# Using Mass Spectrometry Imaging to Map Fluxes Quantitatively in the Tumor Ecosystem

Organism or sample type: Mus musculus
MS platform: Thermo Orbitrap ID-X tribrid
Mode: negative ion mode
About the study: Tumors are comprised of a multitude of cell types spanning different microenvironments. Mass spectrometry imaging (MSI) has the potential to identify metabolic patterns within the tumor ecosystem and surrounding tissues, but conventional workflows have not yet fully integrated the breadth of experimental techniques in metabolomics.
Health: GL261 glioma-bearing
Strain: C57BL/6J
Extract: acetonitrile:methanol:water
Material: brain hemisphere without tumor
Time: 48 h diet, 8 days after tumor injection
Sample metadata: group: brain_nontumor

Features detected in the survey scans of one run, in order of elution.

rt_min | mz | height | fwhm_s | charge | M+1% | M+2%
7.05 | 67.342 | 2.2e3 | 9 | - | - | -
7.08 | 314.881 | 8.3e3 | 6 | - | - | -
7.08 | 173.017 | 5.6e3 | 11 | - | - | -
7.08 | 230.992 | 5.5e3 | 8 | - | - | -
7.08 | 243.028 | 5.0e3 | 11 | - | - | -
7.08 | 158.925 | 5.0e3 | 6 | - | - | -
7.08 | 267.074 | 1.6e3 | 15 | - | - | -
7.11 | 334.880 | 1.9e4 | 15 | 1 | 6 | 4
7.11 | 445.019 | 1.9e4 | 10 | - | - | -
7.11 | 156.946 | 1.2e4 | 34 | - | - | -
7.11 | 239.116 | 1.0e4 | 11 | 1 | 12 | -
7.11 | 122.907 | 9.8e3 | 8 | - | - | -
7.11 | 140.918 | 4.0e3 | 10 | - | - | -
7.11 | 198.918 | 2.2e3 | 11 | - | - | -
7.11 | 105.019 | 1.9e3 | 11 | - | - | -
7.11 | 394.846 | 1.9e3 | 10 | - | - | -
7.14 | 390.901 | 1.2e4 | 12 | - | - | -
7.14 | 80.963 | 1.2e4 | 8 | - | - | -
7.14 | 512.823 | 1.0e4 | 12 | 1 | 12 | -
7.14 | 220.884 | 2.1e3 | 10 | - | - | -
7.14 | 178.884 | 1.8e3 | 10 | - | - | -
7.14 | 629.894 | 1.8e3 | 15 | - | - | -
7.14 | 488.875 | 1.5e3 | 10 | - | - | -
7.17 | 140.011 | 2.4e4 | 15 | 1 | 11 | -
7.17 | 158.926 | 2.4e4 | 12 | - | - | -
7.17 | 512.827 | 1.5e4 | 8 | 1 | 9 | -
7.17 | 610.804 | 1.1e4 | 10 | - | - | -
7.17 | 98.974 | 7.9e3 | 15 | - | - | -
7.17 | 414.848 | 6.8e3 | 13 | - | - | -
7.17 | 130.999 | 5.9e3 | 8 | - | - | -
7.17 | 531.924 | 5.3e3 | 12 | - | - | -
7.17 | 523.997 | 5.2e3 | 13 | - | - | -
7.17 | 629.901 | 3.7e3 | 8 | - | - | -
7.17 | 433.945 | 3.5e3 | 13 | - | - | -
7.17 | 488.881 | 3.5e3 | 10 | - | - | -
7.17 | 555.868 | 3.4e3 | 15 | - | - | -
7.17 | 335.967 | 3.3e3 | 15 | - | - | -
7.17 | 78.964 | 3.2e3 | 12 | - | - | -
7.17 | 78.976 | 2.2e3 | 8 | - | - | -
7.17 | 78.963 | 2.0e3 | 12 | - | - | -
7.17 | 621.971 | 1.5e3 | 12 | - | - | -
7.17 | 510.857 | 1.4e3 | 13 | - | - | -
7.20 | 194.943 | 9.5e3 | 12 | - | - | -
7.20 | 346.057 | 6.3e3 | 8 | - | - | -
7.20 | 292.917 | 5.1e3 | 12 | - | - | -
7.20 | 118.952 | 5.0e3 | 19 | - | - | -
7.20 | 531.918 | 4.8e3 | 10 | - | - | -
7.20 | 96.962 | 4.0e3 | 8 | - | - | -
7.20 | 672.944 | 3.1e3 | 10 | - | - | -
7.20 | 178.885 | 3.1e3 | 13 | - | - | -
7.20 | 198.894 | 2.9e3 | 19 | - | - | -
7.20 | 653.847 | 2.9e3 | 12 | - | - | -
7.20 | 555.862 | 2.8e3 | 15 | - | - | -
7.20 | 426.009 | 2.8e3 | 10 | - | - | -
7.20 | 219.979 | 2.6e3 | 12 | - | - | -
7.20 | 294.872 | 1.4e3 | 8 | - | - | -
7.24 | 196.892 | 1.2e4 | 15 | - | - | -
7.24 | 80.963 | 1.0e4 | 6 | - | - | -
7.24 | 524.003 | 1.0e4 | 10 | 1 | 9 | -
7.24 | 197.895 | 9.2e3 | 21 | 1 | 13 | -
7.24 | 78.957 | 8.2e3 | 8 | - | - | -
7.24 | 194.901 | 5.0e3 | 15 | - | - | -
7.24 | 412.884 | 4.5e3 | 21 | - | - | -
7.24 | 621.981 | 3.3e3 | 10 | - | - | -
7.24 | 145.014 | 3.1e3 | 13 | - | - | -
7.24 | 272.935 | 3.1e3 | 15 | - | - | -
7.24 | 78.954 | 2.6e3 | 8 | - | - | -
7.24 | 534.809 | 1.8e3 | 21 | - | - | -
7.24 | 424.967 | 1.7e3 | 6 | - | - | -
7.24 | 474.816 | 1.6e3 | 12 | - | - | -
7.24 | 651.884 | 1.4e3 | 12 | - | - | -
7.24 | 370.912 | 1.4e3 | 13 | - | - | -
7.27 | 229.012 | 1.9e4 | 13 | 1 | 4 | -
7.27 | 101.025 | 7.9e3 | 6 | - | - | -
7.27 | 322.046 | 7.4e3 | 13 | - | - | -
7.27 | 326.989 | 5.8e3 | 15 | - | - | -
7.27 | 427.024 | 4.4e3 | 13 | 1 | 44 | -
7.27 | 78.963 | 1.9e3 | 21 | - | - | -
7.27 | 133.050 | 1.3e3 | 15 | - | - | -
7.27 | 272.948 | 1.3e3 | 11 | - | - | -
7.30 | 161.045 | 7.1e3 | 8 | - | - | -
7.30 | 133.021 | 1.6e3 | 13 | - | - | -
7.30 | 139.004 | 1.6e3 | 11 | - | - | -
7.30 | 377.924 | 1.4e3 | 15 | - | - | -
7.30 | 328.939 | 1.3e3 | 8 | - | - | -
7.30 | 194.937 | 1.3e3 | 12 | - | - | -
7.33 | 333.061 | 1.2e4 | 11 | - | - | -
7.33 | 126.905 | 8.6e3 | 9 | - | - | -
7.33 | 230.992 | 7.7e3 | 13 | - | - | -
7.33 | 87.009 | 7.5e3 | 9 | - | - | -
7.33 | 88.041 | 6.2e3 | 9 | - | - | -
7.33 | 80.963 | 4.6e3 | 11 | - | - | -
7.33 | 133.007 | 3.0e3 | 9 | - | - | -
7.33 | 238.978 | 2.4e3 | 8 | - | - | -
7.33 | 296.870 | 2.3e3 | 11 | - | - | -
7.33 | 74.025 | 1.8e3 | 13 | - | - | -
7.33 | 357.948 | 1.8e3 | 25 | - | - | -
7.33 | 133.025 | 1.7e3 | 9 | - | - | -
7.33 | 146.994 | 1.5e3 | 13 | - | - | -
7.36 | 194.906 | 2.0e4 | 7 | - | - | -
